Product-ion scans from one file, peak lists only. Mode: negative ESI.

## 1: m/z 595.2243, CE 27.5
59.013 50
71.013 61
72.992 20
73.028 19
75.007 52
85.028 56
113.023 55
193.035 57
235.045 29
551.235 100

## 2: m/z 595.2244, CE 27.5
59.013 25
71.013 25
75.007 14
85.028 22
89.023 11
99.008 8
101.023 8
113.023 26
249.061 9
595.224 100

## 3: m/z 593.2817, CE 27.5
59.013 100
71.013 49
85.028 12
89.023 60
101.023 21
113.023 23
119.034 25
161.044 7
179.055 19
549.226 8

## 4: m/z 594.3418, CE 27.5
59.013 33
78.958 30
80.964 91
94.980 22
195.138 21
225.007 19
277.218 26
295.228 89
520.305 100
521.308 16

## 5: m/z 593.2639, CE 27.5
71.013 6
78.985 5
79.956 34
80.964 54
94.980 13
122.975 4
152.986 6
164.985 10
225.007 17
593.263 100

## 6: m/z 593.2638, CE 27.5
71.013 7
78.985 6
79.956 46
80.964 71
94.980 17
148.990 5
152.985 9
164.985 12
225.007 20
593.264 100

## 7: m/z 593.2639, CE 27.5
71.013 7
78.985 6
79.956 10
80.964 69
94.980 17
122.975 6
152.985 8
164.986 11
225.007 17
593.264 100

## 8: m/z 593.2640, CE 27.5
71.013 7
78.985 6
79.956 34
80.964 59
94.980 14
148.990 6
164.986 11
225.007 14
295.228 10
593.263 100

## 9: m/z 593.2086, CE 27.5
59.013 33
71.013 26
75.008 28
85.028 38
99.008 10
113.023 38
284.033 11
285.040 11
549.219 100
550.223 15

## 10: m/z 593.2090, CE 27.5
59.013 27
71.013 20
75.007 23
85.028 19
99.008 10
113.023 22
227.034 24
255.030 35
284.033 44
549.219 100

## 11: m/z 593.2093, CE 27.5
59.013 47
71.013 35
75.008 30
85.028 34
87.008 12
99.008 13
113.023 36
299.019 11
549.219 100
550.224 14

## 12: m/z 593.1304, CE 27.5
80.964 14
94.980 3
121.029 100
122.032 3
165.018 5
209.045 57
225.007 3
505.115 3
549.105 6
593.130 8

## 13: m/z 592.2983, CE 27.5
61.987 100
71.013 3
78.985 2
79.956 4
80.964 25
94.980 6
122.975 2
152.986 3
164.986 4
225.007 6

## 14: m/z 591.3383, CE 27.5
59.013 100
61.987 9
71.012 20
85.028 14
101.023 15
113.023 12
487.328 38
488.332 6
505.340 17
547.313 8

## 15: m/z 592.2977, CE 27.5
61.987 100
69.939 1
71.013 1
78.985 1
79.956 3
80.964 13
94.980 3
152.985 1
164.985 2
225.007 3

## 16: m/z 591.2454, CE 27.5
59.013 25
71.013 16
149.024 24
164.047 27
175.003 38
190.027 100
205.050 96
223.061 39
265.072 14
591.249 76

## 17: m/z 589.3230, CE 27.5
59.013 27
71.013 6
89.023 7
101.023 7
171.102 7
235.170 7
253.093 26
275.201 19
293.212 100
294.216 9

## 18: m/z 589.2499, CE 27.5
57.033 6
59.013 34
71.013 27
75.007 32
85.028 31
87.007 8
99.008 10
101.023 7
113.023 32
589.250 100

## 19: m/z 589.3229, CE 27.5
72.992 2
75.008 100
76.011 1

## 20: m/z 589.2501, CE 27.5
59.013 30
71.013 33
73.028 11
75.007 36
85.028 33
99.008 12
101.023 9
113.023 32
173.045 10
589.250 100

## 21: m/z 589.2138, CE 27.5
59.013 54
71.013 41
75.008 42
85.028 39
87.008 13
99.008 12
113.023 42
233.009 11
545.225 100
546.228 12

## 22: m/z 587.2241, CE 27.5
59.013 19
61.987 13
71.013 23
87.008 33
115.003 60
139.003 19
157.013 27
175.024 100
497.192 25
587.226 13

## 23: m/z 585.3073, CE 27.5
119.049 100
120.053 4
163.039 71
164.043 3

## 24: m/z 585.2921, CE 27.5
57.033 2
67.054 5
69.033 9
111.044 52
112.047 2
125.096 6
169.086 3
181.086 23
199.097 100
200.100 5

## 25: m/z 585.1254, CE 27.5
59.013 26
271.025 21
299.020 13
303.051 12
423.075 12
437.050 11
452.075 80
453.083 100
454.086 12
585.125 37

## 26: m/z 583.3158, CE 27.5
71.013 7
78.985 5
79.956 9
80.964 62
94.980 14
134.975 5
152.986 5
164.986 10
225.007 12
583.316 100

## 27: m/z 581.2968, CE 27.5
59.013 100
71.013 5
131.049 3
132.057 3
161.045 3
239.118 4
285.124 7
287.202 3
299.201 6
317.212 24

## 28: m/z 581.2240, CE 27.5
59.013 100
71.013 66
85.028 12
89.023 81
101.023 39
113.023 29
119.034 39
179.055 12
205.050 9
401.160 44

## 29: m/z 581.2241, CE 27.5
59.013 89
71.013 62
85.028 10
89.023 100
101.023 39
113.023 29
119.034 44
143.034 9
179.056 14
401.161 52

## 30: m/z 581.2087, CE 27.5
59.013 43
71.013 42
75.008 22
85.028 27
89.023 24
113.023 29
249.061 33
551.197 15
563.198 59
581.209 100

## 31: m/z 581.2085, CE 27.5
59.013 32
71.013 34
75.007 17
85.028 27
113.023 26
249.061 25
267.072 19
272.033 13
331.140 13
581.209 100

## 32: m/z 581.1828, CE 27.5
78.958 100
115.920 33
116.927 27
152.995 27
171.005 12
179.892 39
180.900 27
196.894 53
236.926 31
581.183 52

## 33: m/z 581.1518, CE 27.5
71.013 5
91.018 16
108.021 18
113.023 6
123.008 6
135.008 14
152.011 18
243.066 100
244.070 7
581.151 9

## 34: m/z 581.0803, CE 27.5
59.013 100
71.013 91
75.007 65
85.028 76
113.023 56
249.061 31
271.025 31
300.027 39
301.031 42
315.015 52

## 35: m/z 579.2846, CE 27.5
71.013 7
78.985 7
79.956 12
80.964 79
94.980 17
96.959 8
164.985 13
225.007 15
281.248 25
579.284 100

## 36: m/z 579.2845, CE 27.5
71.013 6
79.956 11
80.964 71
94.980 16
122.975 6
134.975 5
152.985 7
164.985 13
225.007 16
579.285 100

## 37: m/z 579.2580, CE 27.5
59.012 37
61.987 38
71.012 37
78.958 40
174.016 26
211.134 98
271.025 44
289.180 26
300.027 100
579.257 37

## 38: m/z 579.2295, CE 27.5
59.013 39
71.013 33
75.007 19
85.028 30
113.023 23
249.062 15
255.030 15
271.025 33
300.027 51
579.230 100

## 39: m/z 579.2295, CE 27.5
59.013 41
71.013 18
75.008 12
85.028 16
99.008 7
113.023 14
249.061 9
327.124 7
339.124 7
579.229 100

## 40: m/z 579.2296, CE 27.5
59.013 38
71.013 27
75.008 20
85.028 25
99.008 11
113.023 19
249.062 14
271.025 13
300.028 27
579.229 100

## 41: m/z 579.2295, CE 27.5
59.013 36
71.013 32
72.992 11
75.007 18
85.028 24
87.008 10
89.023 9
99.008 10
113.023 25
579.230 100

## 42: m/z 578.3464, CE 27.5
59.013 16
78.958 5
80.964 11
94.980 2
164.985 2
242.079 3
279.233 100
280.236 9
504.310 23
505.313 3

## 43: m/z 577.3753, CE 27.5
59.013 12
165.128 20
183.138 100
184.141 6
211.133 14
227.129 12
293.212 48
299.043 7
301.165 9
577.374 15

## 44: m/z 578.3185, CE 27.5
59.013 20
71.013 13
85.028 8
102.055 33
128.034 51
146.045 8
287.223 13
300.028 9
449.276 29
578.318 100

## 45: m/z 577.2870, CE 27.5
59.013 66
71.013 45
75.008 40
85.028 47
99.008 19
113.023 49
327.218 17
427.104 33
533.225 85
577.287 100

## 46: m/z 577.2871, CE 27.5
59.013 76
71.013 47
85.028 24
89.023 23
113.023 36
227.035 23
255.030 42
284.033 56
517.264 26
577.287 100

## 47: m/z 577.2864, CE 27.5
59.013 64
71.013 31
75.007 24
85.028 30
87.007 11
99.008 12
101.023 9
113.023 28
473.109 10
577.282 100

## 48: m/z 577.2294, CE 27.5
59.013 45
71.013 30
113.023 22
132.021 24
134.036 57
160.016 97
175.039 100
193.050 67
235.061 38
577.229 42

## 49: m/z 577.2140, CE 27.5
59.013 78
71.013 55
75.008 53
85.028 48
87.008 15
89.023 14
99.008 16
101.023 16
113.023 43
533.225 100

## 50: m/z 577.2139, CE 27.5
59.013 42
71.013 25
75.007 36
85.028 35
87.007 9
99.008 11
113.023 33
175.025 7
533.224 100
534.227 17

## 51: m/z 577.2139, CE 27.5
57.033 9
59.013 49
71.013 33
75.007 42
85.028 41
87.008 10
99.008 15
113.023 47
533.224 100
534.227 12

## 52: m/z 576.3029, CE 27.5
59.013 1
61.987 100
78.958 3
80.964 2
209.118 1
277.217 2
278.221 3
279.224 1
328.106 1

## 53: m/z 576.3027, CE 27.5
59.013 2
61.987 100
78.958 1
79.956 1
80.964 5
225.007 1
277.217 3
278.221 5
279.224 3
280.228 2

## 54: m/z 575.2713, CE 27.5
59.013 22
71.013 30
72.992 7
75.007 30
85.028 37
87.008 7
99.008 11
113.023 30
289.072 8
575.271 100

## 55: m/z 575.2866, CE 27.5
59.013 7
85.028 3
95.013 4
108.021 100
109.029 28
152.011 62
153.019 18
253.093 7
279.233 33
575.286 72

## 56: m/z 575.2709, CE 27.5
57.033 6
59.013 16
71.013 28
75.008 26
85.028 32
87.008 9
99.008 10
101.023 6
113.023 29
575.271 100

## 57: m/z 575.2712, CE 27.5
57.033 7
59.013 20
71.013 29
75.007 30
85.028 42
87.008 11
99.008 12
111.008 7
113.023 33
575.271 100

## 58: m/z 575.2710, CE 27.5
59.013 100
71.013 56
73.028 23
83.013 8
85.028 12
89.023 43
101.023 37
113.023 31
119.034 16
161.045 7

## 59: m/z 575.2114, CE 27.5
59.013 12
71.013 9
78.958 53
96.968 9
152.995 55
209.118 100
227.129 13
241.012 21
315.048 9
575.211 94

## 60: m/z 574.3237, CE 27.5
59.013 77
71.013 25
85.028 11
89.023 17
101.023 18
113.023 11
119.034 6
158.118 8
556.313 7
574.323 100

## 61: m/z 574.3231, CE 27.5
59.013 69
71.013 27
85.028 14
89.023 17
101.023 19
113.023 14
158.118 9
320.172 6
556.313 7
574.324 100

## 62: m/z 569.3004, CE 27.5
71.013 8
78.985 7
79.956 10
80.964 74
94.980 17
148.990 7
152.985 6
164.986 12
225.008 14
569.300 100

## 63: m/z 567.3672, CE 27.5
71.585 100
77.596 54
217.900 60
231.111 57
273.505 56
338.756 61

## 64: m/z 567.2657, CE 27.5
59.013 23
71.013 28
75.007 28
85.028 33
89.023 10
99.008 12
101.023 10
113.023 32
267.072 11
567.267 100

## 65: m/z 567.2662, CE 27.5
59.013 80
71.013 31
75.007 29
85.028 37
111.044 63
113.023 33
165.019 42
199.097 100
255.196 34
257.176 65

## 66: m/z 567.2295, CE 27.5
59.013 40
71.013 35
75.008 16
85.028 21
89.023 22
113.023 22
150.032 24
165.055 23
195.066 16
567.226 100

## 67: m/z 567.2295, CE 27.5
59.013 31
71.013 17
75.007 20
85.028 23
87.007 6
89.023 5
99.008 8
113.023 29
377.073 5
567.229 100

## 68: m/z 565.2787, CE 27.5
59.013 75
61.987 37
78.958 100
137.096 43
152.995 69
171.101 31
201.113 37
269.070 44
289.181 38
565.283 48

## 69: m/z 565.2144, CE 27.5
59.013 27
71.013 27
72.992 7
75.008 23
85.028 24
87.008 7
89.023 11
99.008 9
113.023 21
565.214 100

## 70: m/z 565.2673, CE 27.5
59.013 84
71.013 17
115.087 24
141.066 17
180.066 18
279.135 17
361.296 15
505.339 100
523.349 27
565.268 63

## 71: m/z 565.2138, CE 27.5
59.013 52
71.013 56
72.992 11
75.007 28
85.028 41
89.023 25
99.008 17
113.023 27
249.061 20
565.214 100

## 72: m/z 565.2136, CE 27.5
59.013 32
71.013 38
72.992 8
75.007 18
85.028 31
87.008 8
89.023 17
99.008 11
113.023 29
565.214 100

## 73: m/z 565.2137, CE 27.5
59.013 41
71.013 41
72.992 9
75.007 19
85.028 26
89.023 11
99.008 11
113.023 14
249.061 8
565.214 100

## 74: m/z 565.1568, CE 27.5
59.013 16
71.013 20
75.008 18
108.021 19
109.029 15
113.023 17
136.016 21
153.019 18
227.071 100
565.154 25

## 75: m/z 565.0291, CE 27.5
99.925 8
116.927 100
227.035 11
228.038 8
255.030 20
256.033 19
257.036 6
284.033 27
285.036 32
286.039 13

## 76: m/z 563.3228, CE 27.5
93.034 1
119.049 100
120.053 4
145.029 1
163.039 77
164.043 4
211.133 3
255.233 2
295.229 2

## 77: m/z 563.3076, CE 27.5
59.013 33
71.013 15
85.028 17
160.016 17
171.102 23
175.039 17
211.133 16
253.093 28
327.218 100
387.166 27

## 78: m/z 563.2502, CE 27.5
59.013 57
132.021 18
134.036 28
160.016 85
175.039 100
193.050 40
337.093 25
503.323 45
521.333 17
563.249 73

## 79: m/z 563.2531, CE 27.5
71.012 7
78.985 6
79.956 11
80.964 79
94.980 17
122.975 6
152.985 8
164.985 11
225.007 15
563.253 100

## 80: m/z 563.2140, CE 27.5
59.013 100
71.013 58
73.028 58
83.013 19
85.028 14
89.023 22
101.023 57
113.023 30
341.140 54
503.193 14

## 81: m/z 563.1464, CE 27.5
59.013 41
60.992 15
72.992 89
75.008 22
89.023 40
115.003 33
117.018 22
133.013 100
145.013 60
221.030 28

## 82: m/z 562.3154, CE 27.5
59.012 2
78.958 10
140.011 4
214.048 4
303.269 3
347.259 100
348.262 10
365.270 27
366.273 3
562.315 17

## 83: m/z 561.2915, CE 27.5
59.013 29
71.013 24
75.007 22
85.028 25
89.023 11
99.008 16
113.023 37
249.062 13
311.223 29
561.291 100

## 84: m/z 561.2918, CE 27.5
59.012 23
71.013 23
75.008 19
85.028 29
99.008 18
113.023 38
249.062 13
267.072 12
311.223 30
561.291 100

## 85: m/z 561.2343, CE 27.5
59.013 62
71.013 28
134.036 32
160.016 100
175.039 97
193.050 38
325.202 24
337.093 42
501.307 23
561.234 33

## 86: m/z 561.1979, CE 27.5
59.013 100
71.013 47
73.028 53
83.013 17
101.023 48
113.023 19
136.016 82
151.039 97
161.045 14
357.134 77

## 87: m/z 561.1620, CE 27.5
59.013 42
71.013 21
132.021 27
134.036 19
160.016 93
175.039 100
190.026 22
193.050 27
205.050 27
367.103 22

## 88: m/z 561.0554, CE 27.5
59.013 1
71.012 1
79.956 3
96.959 100

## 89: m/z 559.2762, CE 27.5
57.033 7
59.013 18
71.013 33
75.008 37
85.028 48
87.008 12
99.008 15
111.008 7
113.023 37
559.276 100

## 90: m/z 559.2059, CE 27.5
71.013 9
78.985 7
79.956 9
80.964 59
94.980 13
148.991 6
152.985 6
164.985 11
225.007 18
559.207 100

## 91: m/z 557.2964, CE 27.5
59.013 100
71.013 31
85.028 11
89.023 39
101.023 19
113.024 14
119.034 14
179.055 9
497.275 19
557.301 16

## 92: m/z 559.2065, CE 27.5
71.013 9
79.956 12
80.964 81
94.980 18
122.975 7
148.990 6
152.985 8
164.985 14
225.007 22
559.206 100

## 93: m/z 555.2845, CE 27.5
71.013 8
78.985 7
79.956 13
80.964 77
94.980 18
148.991 6
152.986 5
164.986 13
225.007 15
555.284 100

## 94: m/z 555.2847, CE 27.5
71.013 6
78.985 5
79.956 9
80.964 58
94.980 13
148.991 4
152.986 5
164.986 10
225.007 15
555.285 100

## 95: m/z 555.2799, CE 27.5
59.013 100
71.013 24
73.028 7
85.028 10
89.023 6
101.023 14
113.023 11
161.045 20
333.207 13
495.260 15

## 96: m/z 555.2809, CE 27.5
59.013 100
71.013 20
73.028 7
89.023 18
101.023 14
113.023 15
119.034 8
152.083 7
179.055 8
435.239 11

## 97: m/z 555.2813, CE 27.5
59.013 100
71.013 28
85.028 5
89.023 49
101.023 16
113.023 12
119.034 20
143.034 5
161.045 5
179.055 22

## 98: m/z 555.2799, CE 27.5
59.013 100
71.013 24
73.028 7
85.028 10
89.023 6
101.023 14
113.023 11
161.045 20
333.207 13
495.260 15

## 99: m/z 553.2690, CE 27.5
71.013 6
78.985 5
79.956 10
80.964 62
94.980 13
148.990 5
152.985 6
164.985 10
225.007 14
553.269 100

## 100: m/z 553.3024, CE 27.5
85.028 3
95.013 2
108.021 100
109.029 26
123.044 10
152.011 63
153.019 17
153.055 13
255.233 4
553.302 88

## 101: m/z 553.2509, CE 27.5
57.033 6
59.013 17
71.013 27
75.008 31
85.028 31
87.008 9
87.044 32
99.008 10
113.023 31
553.250 100

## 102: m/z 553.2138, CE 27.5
59.013 56
71.013 38
75.007 46
85.028 47
99.008 20
113.023 61
167.143 29
211.133 25
229.144 62
509.224 100

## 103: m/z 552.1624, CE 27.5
59.013 14
104.050 14
148.040 100
166.050 48
238.111 37
253.134 63
345.109 34
446.172 16
490.161 20
508.173 91

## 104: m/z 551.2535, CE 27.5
71.013 9
78.985 7
79.956 11
80.964 73
94.980 17
164.985 10
225.007 15
277.217 39
502.294 13
551.253 100

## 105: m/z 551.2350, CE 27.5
59.013 43
71.013 32
75.007 25
85.028 34
113.023 44
165.128 19
183.138 55
249.061 21
267.072 62
551.234 100

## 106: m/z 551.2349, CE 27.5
59.013 26
71.013 33
75.007 24
85.028 34
113.023 42
165.128 19
183.138 54
249.061 20
267.072 64
551.234 100

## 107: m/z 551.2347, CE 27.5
59.013 61
71.013 60
72.992 21
73.028 19
75.007 54
85.028 57
113.023 55
193.035 59
235.046 28
551.234 100

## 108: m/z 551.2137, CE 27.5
59.013 55
71.013 39
85.028 17
89.023 20
101.023 20
190.063 19
359.150 72
374.137 23
389.161 62
551.214 100

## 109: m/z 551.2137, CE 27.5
59.013 55
71.013 39
85.028 17
89.023 20
101.023 20
190.063 19
359.150 72
374.137 23
389.161 62
551.214 100

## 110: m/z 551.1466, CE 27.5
57.033 12
59.013 10
71.013 9
75.943 8
85.028 24
87.008 25
89.023 9
129.018 11
191.019 17
209.066 100

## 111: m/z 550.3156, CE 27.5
78.958 38
122.984 21
152.995 23
242.079 5
293.212 6
311.223 6
325.238 100
326.242 9
465.228 6
550.315 21

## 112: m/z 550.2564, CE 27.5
132.045 7
213.067 9
227.082 9
241.098 10
257.129 5
284.116 7
316.107 15
408.193 6
452.183 100
453.186 14

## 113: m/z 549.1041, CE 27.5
77.038 2
121.028 100
122.032 4
165.018 54
166.022 2
181.065 3
197.060 2
417.099 2
505.116 2
549.104 22

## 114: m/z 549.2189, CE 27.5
57.033 5
59.013 28
71.013 22
75.007 28
85.028 29
87.007 7
99.008 10
101.023 5
113.023 27
549.219 100

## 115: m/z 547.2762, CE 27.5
59.013 24
71.013 20
75.007 16
85.028 15
99.008 9
113.023 19
141.091 11
249.062 14
297.207 26
547.276 100

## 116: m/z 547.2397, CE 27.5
59.013 19
71.013 27
75.007 30
85.028 27
87.007 8
89.023 8
99.008 9
113.023 29
173.045 6
547.240 100

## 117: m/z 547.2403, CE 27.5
59.013 24
71.013 33
75.007 27
85.028 27
89.023 9
99.008 10
113.023 28
135.044 37
179.034 36
547.240 100

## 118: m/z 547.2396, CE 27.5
59.013 11
71.013 21
75.007 22
85.028 26
87.008 9
99.008 9
101.023 6
113.023 26
175.024 7
547.240 100

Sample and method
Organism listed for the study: Albizia julibrissin
Instrument: Q Exactive
Study: Reference metabolome of Albizia julibrissin, several tissues, redundant spectra removed
